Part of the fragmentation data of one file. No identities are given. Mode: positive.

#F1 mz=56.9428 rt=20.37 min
strong (>30%): 56.9424
medium (5-30%): 41.0263
weak (<5%): 40.0262

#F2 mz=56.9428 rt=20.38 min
strong (>30%): 56.9422
medium (5-30%): 41.0395 42.0347

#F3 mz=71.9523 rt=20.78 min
strong (>30%): 42.0353 44.0501 55.0545 56.0503 57.0577 71.9518
medium (5-30%): 43.0176 53.9396 55.9347 55.9583
weak (<5%): 40.1782 55.1609

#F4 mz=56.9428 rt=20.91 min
strong (>30%): 42.0346 56.9421
weak (<5%): 40.0176

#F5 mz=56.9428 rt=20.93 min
strong (>30%): 56.9420
medium (5-30%): 41.0266 41.0385 42.0340 53.0384

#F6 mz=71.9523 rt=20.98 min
strong (>30%): 42.0342 55.0543 57.0581 71.9518
medium (5-30%): 55.9342 55.9575 56.0497
weak (<5%): 42.0783 43.9520 53.0387 55.1797 56.2731

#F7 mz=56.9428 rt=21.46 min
strong (>30%): 56.9419
medium (5-30%): 41.0265
weak (<5%): 42.0352

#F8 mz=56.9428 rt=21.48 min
strong (>30%): 56.9420
medium (5-30%): 42.0340

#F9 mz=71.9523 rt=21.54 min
strong (>30%): 42.0341 44.0501 55.0548 57.0575 71.9520
medium (5-30%): 43.0178 55.9350 55.9577 56.0498
weak (<5%): 55.0968 56.9637 57.0952 57.3208

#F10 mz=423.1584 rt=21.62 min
strong (>30%): 423.1561
medium (5-30%): 321.1215
weak (<5%): 86.0966 143.9640 175.0868 189.0439 205.0965 233.0685 259.0813 261.1187 262.9994 277.0948 291.1059 304.0943 335.1384 342.9510 365.1465 379.1596

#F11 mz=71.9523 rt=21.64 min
strong (>30%): 42.0344 55.0550 57.0582 71.9526
medium (5-30%): 40.2282 55.9334 55.9567 56.0496
weak (<5%): 40.0864 40.2199 57.0868

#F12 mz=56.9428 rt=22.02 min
strong (>30%): 56.9426
medium (5-30%): 40.0271 42.0342
weak (<5%): 41.0268

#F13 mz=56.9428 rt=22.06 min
strong (>30%): 56.9419
medium (5-30%): 42.0338

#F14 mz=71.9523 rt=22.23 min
strong (>30%): 55.9347 57.0577 71.9518
medium (5-30%): 42.0342 43.0428 55.0544 56.0489 56.9661
weak (<5%): 42.0592 44.0493 55.9559 57.3601

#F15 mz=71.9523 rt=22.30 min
strong (>30%): 55.0544 55.9574 56.0493 57.0572 71.9515
medium (5-30%): 42.0338 43.9532 53.0390 53.9394 55.9335 56.9653
weak (<5%): 40.0347 40.0803 40.1360 44.0135 57.2839 57.3260

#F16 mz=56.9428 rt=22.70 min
strong (>30%): 56.9421
medium (5-30%): 42.0347

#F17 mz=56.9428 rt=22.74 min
strong (>30%): 56.9420
medium (5-30%): 42.0339

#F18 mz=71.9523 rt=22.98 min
strong (>30%): 42.0338 55.0548 56.0498 57.0582 71.9519
medium (5-30%): 44.0501 55.0190 55.9342 55.9569
weak (<5%): 40.0963 40.1852 43.0420 55.1117 57.2805

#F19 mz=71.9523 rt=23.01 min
strong (>30%): 55.0544 57.0576 71.9521
medium (5-30%): 42.0337 53.9403 55.9347 56.0496
weak (<5%): 56.9353 69.0509

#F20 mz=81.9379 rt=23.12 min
strong (>30%): 40.9872 67.0402 77.0373
medium (5-30%): 66.0442

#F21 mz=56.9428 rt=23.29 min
strong (>30%): 56.9423
medium (5-30%): 41.0263 42.0334
weak (<5%): 54.9368

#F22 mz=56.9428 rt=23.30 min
strong (>30%): 56.9423
weak (<5%): 44.0500

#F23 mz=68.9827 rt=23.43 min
strong (>30%): 41.0387 42.0336
medium (5-30%): 40.4936 42.9989 53.9392 54.3688 65.9673

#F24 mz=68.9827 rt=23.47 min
strong (>30%): 40.4939 42.0333 53.9393

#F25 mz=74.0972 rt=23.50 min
strong (>30%): 44.0498 46.0654 49.9884 56.9350 74.0966
medium (5-30%): 42.0351 45.0574
weak (<5%): 56.2150

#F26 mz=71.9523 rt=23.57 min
strong (>30%): 55.0546 56.0490 57.0573 71.9514
medium (5-30%): 42.0345 44.0499 55.9341 55.9565
weak (<5%): 43.9523 53.0384 53.5002 55.2232 56.2368 57.2705

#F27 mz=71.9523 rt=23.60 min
strong (>30%): 55.0542 55.9341 57.0582 71.9518
medium (5-30%): 42.0346 44.0508 53.0386 55.9570 56.0498
weak (<5%): 56.1994 57.5296

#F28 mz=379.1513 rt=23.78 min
strong (>30%): 84.0434 98.0599 101.0708 110.0710 127.0749 176.1049 182.0809 228.0987 233.0891 234.0794 274.0665 274.1043 315.1306 318.1188 319.1158 333.1406 361.1337 379.1493

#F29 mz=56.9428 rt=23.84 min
strong (>30%): 55.9346 56.9424
medium (5-30%): 56.0499 56.9648
weak (<5%): 56.0827 57.0544

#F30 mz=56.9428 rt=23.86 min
strong (>30%): 56.9426
weak (<5%): 42.0345

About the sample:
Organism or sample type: Homo sapiens
Acquired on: 6545 Q-TOF LC/MS
Dose: 30 uL injection
Study: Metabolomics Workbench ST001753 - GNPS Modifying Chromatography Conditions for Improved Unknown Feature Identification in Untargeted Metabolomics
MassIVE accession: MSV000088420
